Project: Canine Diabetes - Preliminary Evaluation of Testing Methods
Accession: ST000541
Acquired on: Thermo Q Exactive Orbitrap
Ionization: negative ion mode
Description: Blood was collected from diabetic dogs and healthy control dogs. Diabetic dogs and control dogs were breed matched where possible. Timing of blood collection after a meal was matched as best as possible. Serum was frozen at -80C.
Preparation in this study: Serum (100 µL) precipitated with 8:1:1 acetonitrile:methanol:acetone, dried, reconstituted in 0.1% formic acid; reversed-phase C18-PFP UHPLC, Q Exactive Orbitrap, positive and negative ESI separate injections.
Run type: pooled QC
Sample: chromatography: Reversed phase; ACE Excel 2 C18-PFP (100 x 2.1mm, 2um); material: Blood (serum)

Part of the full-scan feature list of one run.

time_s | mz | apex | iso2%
991 | 196.073 | 5.4e4 | -
991 | 142.016 | 5.3e4 | -
991 | 141.067 | 4.7e4 | -
991 | 119.049 | 4.6e4 | -
991 | 241.084 | 4.5e4 | -
991 | 179.094 | 4.3e4 | -
991 | 264.100 | 4.1e4 | -
991 | 209.058 | 3.9e4 | -
991 | 137.055 | 3.9e4 | -
991 | 226.073 | 3.7e4 | -
991 | 282.111 | 3.4e4 | -
991 | 144.020 | 3.4e4 | -
991 | 224.094 | 3.3e4 | -
991 | 242.105 | 3.1e4 | -
991 | 218.068 | 3.0e4 | -
991 | 194.047 | 2.9e4 | -
991 | 116.962 | 1.2e5 | -
991 | 139.051 | 4.3e4 | -
991 | 149.055 | 3.4e4 | -
991 | 123.031 | 3.2e4 | -
991 | 162.031 | 3.0e4 | -
992 | 152.046 | 9.4e4 | -
992 | 155.046 | 5.6e4 | -
992 | 125.055 | 3.9e4 | -
992 | 199.063 | 3.9e4 | -
992 | 128.035 | 2.9e4 | -
992 | 111.056 | 2.9e4 | -
992 | 121.041 | 1.8e5 | -
992 | 82.041 | 1.4e5 | -
992 | 166.062 | 9.9e4 | -
992 | 179.057 | 8.9e4 | -
992 | 201.078 | 6.5e4 | -
992 | 158.036 | 5.6e4 | -
992 | 201.089 | 4.8e4 | -
992 | 185.058 | 4.5e4 | -
992 | 207.089 | 4.2e4 | -
992 | 232.084 | 3.8e4 | -
992 | 220.084 | 3.8e4 | -
992 | 230.105 | 3.6e4 | -
992 | 143.046 | 3.5e4 | -
992 | 178.073 | 3.5e4 | -
992 | 134.047 | 3.3e4 | -
992 | 176.094 | 3.1e4 | -
992 | 94.030 | 3.0e4 | -
992 | 181.073 | 2.9e4 | -
992 | 187.098 | 3.2e4 | -
992 | 119.036 | 1.9e5 | -
992 | 196.972 | 1.2e5 | -
992 | 188.094 | 7.5e4 | -
992 | 106.070 | 5.1e4 | -
992 | 277.009 | 4.0e4 | -
992 | 215.069 | 3.4e4 | -
992 | 102.010 | 3.4e4 | -
992 | 96.009 | 3.1e4 | -
992 | 115.051 | 3.2e4 | -
993 | 766.539 | 1.5e5 | -
995 | 767.543 | 7.7e4 | -
995 | 154.041 | 3.2e4 | -
995 | 205.937 | 2.2e5 | -
995 | 125.900 | 1.6e5 | -
995 | 141.021 | 1.1e5 | -
995 | 156.031 | 7.4e4 | -
995 | 237.089 | 6.7e4 | -
995 | 117.029 | 6.4e4 | -
995 | 118.005 | 5.7e4 | -
995 | 121.004 | 4.8e4 | -
995 | 128.025 | 4.8e4 | -
995 | 115.030 | 4.7e4 | -
995 | 187.074 | 4.5e4 | -
995 | 126.067 | 4.3e4 | -
995 | 208.063 | 4.3e4 | -
995 | 227.105 | 4.1e4 | -
995 | 158.036 | 3.6e4 | -
995 | 135.039 | 3.4e4 | -
995 | 229.084 | 3.3e4 | -
995 | 185.047 | 3.3e4 | -
995 | 186.043 | 3.2e4 | -
995 | 182.950 | 3.2e4 | -
995 | 140.025 | 3.1e4 | -
995 | 197.083 | 3.0e4 | -
995 | 125.055 | 3.0e4 | -
995 | 197.058 | 3.0e4 | -
995 | 116.964 | 9.5e4 | -
995 | 255.100 | 3.0e4 | -
996 | 112.999 | 8.1e4 | -
996 | 114.010 | 3.2e4 | -
996 | 93.020 | 3.0e4 | -
998 | 125.929 | 3.3e4 | -
999 | 174.926 | 3.0e4 | -
999 | 116.796 | 3.8e4 | -
999 | 117.061 | 4.6e4 | -
999 | 96.056 | 4.0e4 | -
1000 | 176.859 | 4.0e4 | -
1001 | 91.022 | 3.3e4 | -
1001 | 240.060 | 3.1e4 | -
1001 | 132.040 | 3.3e4 | -
1001 | 655.159 | 1.2e5 | 46
1002 | 196.063 | 4.2e4 | -
1002 | 211.074 | 3.2e4 | -
1002 | 220.849 | 1.1e5 | -
1002 | 173.047 | 3.8e4 | -
1002 | 185.916 | 7.7e4 | -
1002 | 147.031 | 4.2e4 | -
1002 | 141.021 | 6.3e4 | -
1002 | 880.607 | 1.7e5 | -
1002 | 165.078 | 3.0e4 | -
1003 | 116.896 | 1.4e5 | -
1003 | 150.934 | 3.9e4 | -
1004 | 150.998 | 3.1e4 | -
1004 | 882.618 | 5.8e4 | -
1004 | 223.798 | 4.8e4 | -
1004 | 173.047 | 3.8e4 | -
1004 | 159.031 | 3.6e4 | -
1005 | 93.020 | 4.8e4 | -
1006 | 208.825 | 5.9e4 | -
1007 | 210.821 | 3.8e4 | -
1007 | 219.854 | 4.0e4 | -
1007 | 84.990 | 3.1e4 | -
1008 | 141.924 | 2.0e5 | -
1008 | 176.884 | 6.8e4 | -
1008 | 240.060 | 3.5e4 | -
1008 | 214.859 | 9.1e4 | -
1008 | 201.906 | 3.5e4 | -
1008 | 98.939 | 1.9e5 | -
1009 | 901.510 | 4.6e4 | -
1009 | 182.921 | 8.3e4 | -
1009 | 257.845 | 5.8e4 | -
1009 | 184.897 | 7.3e4 | -
1009 | 833.606 | 5.3e4 | -
1009 | 318.779 | 3.9e4 | -
1009 | 254.852 | 3.4e4 | -
1009 | 116.895 | 1.4e5 | -
1009 | 881.611 | 9.3e4 | -
1009 | 875.493 | 8.8e4 | -
1009 | 898.579 | 6.9e4 | -
1009 | 82.029 | 3.4e4 | -
1009 | 155.874 | 3.5e4 | -
1010 | 153.868 | 5.3e4 | -
1010 | 857.604 | 1.0e5 | -
1010 | 212.911 | 6.5e4 | -
1010 | 121.905 | 3.0e4 | -
1010 | 132.900 | 1.2e5 | -
1010 | 844.561 | 8.3e4 | -
1010 | 286.841 | 6.3e4 | -
1010 | 821.562 | 3.5e4 | -
1010 | 156.057 | 3.4e4 | -
1011 | 194.906 | 1.6e5 | -
1011 | 116.962 | 1.3e5 | -
1011 | 127.015 | 5.3e4 | -
1011 | 904.526 | 3.7e4 | -
1011 | 83.930 | 3.0e4 | -
1011 | 144.032 | 3.9e4 | -
1011 | 332.846 | 3.9e4 | -
1011 | 102.938 | 3.3e4 | -
1011 | 195.906 | 3.0e4 | -
1011 | 167.837 | 8.3e4 | -
1011 | 138.860 | 7.1e4 | -
1012 | 94.980 | 3.0e4 | -
1012 | 122.000 | 1.0e5 | -
1012 | 213.015 | 9.3e4 | -
1012 | 262.911 | 6.0e4 | -
1012 | 113.926 | 5.0e4 | -
1012 | 858.612 | 3.5e4 | -
1012 | 182.900 | 9.8e4 | -
1012 | 896.563 | 5.5e4 | -
1012 | 138.891 | 1.1e5 | -
1012 | 138.971 | 2.9e4 | -
1013 | 172.871 | 3.5e4 | -
1013 | 98.907 | 3.3e4 | -
1013 | 150.998 | 3.0e4 | -
1013 | 137.892 | 9.0e4 | -
1013 | 212.979 | 5.4e4 | -
1013 | 90.979 | 3.0e4 | -
1013 | 902.522 | 1.1e5 | -
1013 | 840.574 | 1.1e5 | -
1013 | 792.532 | 7.1e4 | -
1013 | 155.866 | 3.3e4 | -
1014 | 118.992 | 5.6e4 | -
1014 | 846.564 | 4.3e4 | -
1014 | 340.859 | 3.9e4 | -
1014 | 832.600 | 1.6e5 | -
1014 | 169.834 | 9.9e4 | -
1014 | 137.967 | 4.2e4 | -
1014 | 182.988 | 6.9e4 | -
1014 | 841.577 | 6.3e4 | -
1014 | 115.040 | 2.9e4 | -
1014 | 342.855 | 2.9e4 | -
1014 | 161.935 | 1.0e5 | -
1014 | 839.600 | 5.1e4 | -
1014 | 164.839 | 3.5e4 | -
1014 | 162.931 | 1.3e5 | -
1014 | 148.939 | 8.5e4 | -
1014 | 128.929 | 4.4e4 | -
1014 | 92.928 | 4.4e4 | -
1015 | 168.989 | 5.5e4 | -
1015 | 193.932 | 3.5e4 | -
1015 | 174.887 | 2.0e5 | -
1015 | 144.992 | 4.8e4 | -
1015 | 877.505 | 3.0e4 | -
1015 | 180.923 | 7.9e4 | -
